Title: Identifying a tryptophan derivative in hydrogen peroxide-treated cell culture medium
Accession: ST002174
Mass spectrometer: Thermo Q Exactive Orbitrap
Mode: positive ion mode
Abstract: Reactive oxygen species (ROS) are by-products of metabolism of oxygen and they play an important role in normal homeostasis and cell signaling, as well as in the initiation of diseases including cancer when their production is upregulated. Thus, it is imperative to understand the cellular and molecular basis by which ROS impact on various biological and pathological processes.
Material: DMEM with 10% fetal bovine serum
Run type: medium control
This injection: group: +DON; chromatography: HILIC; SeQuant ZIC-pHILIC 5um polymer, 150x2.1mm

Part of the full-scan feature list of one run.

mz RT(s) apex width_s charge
406.1881 817 1.7e5 27 2
442.1458 817 9.0e4 11 1
397.1827 817 4.7e4 21 2
433.1072 817 4.0e4 15 -
116.1072 817 4.0e4 23 -
236.0720 817 3.6e4 28 -
277.1020 817 3.1e4 13 -
194.0839 819 4.1e4 7 -
464.1278 819 3.4e4 11 -
104.1647 820 2.0e5 9 -
104.0715 821 3.0e5 16 -
164.0843 821 6.9e4 28 -
104.0492 823 2.3e5 16 -
105.0911 823 5.5e4 8 -
102.0919 823 4.0e4 17 -
178.1334 825 1.0e5 49 -
217.9495 827 4.5e4 42 -
201.9719 827 4.3e4 41 -
220.9246 828 8.0e4 41 -
164.9296 828 6.3e4 38 -
122.0714 829 3.0e4 55 -
124.0412 831 1.1e5 45 -
122.0064 831 7.8e4 47 1
218.9834 831 6.3e4 41 -
223.9538 831 3.2e4 39 -
203.0059 832 1.0e5 45 -
142.9479 833 1.7e5 24 -
345.0968 835 4.0e4 15 -
104.1267 836 9.5e4 10 -
104.0885 838 1.1e5 15 -
313.1245 839 3.8e4 19 -
242.6412 840 3.0e5 18 2
295.1142 840 1.3e5 19 1
293.1074 840 3.4e4 14 1
265.1109 842 1.2e5 49 1
152.0930 843 3.1e5 48 -
120.0657 843 1.8e5 40 -
153.0770 843 9.0e4 34 -
164.9204 843 7.2e4 39 -
184.1179 843 3.4e4 19 -
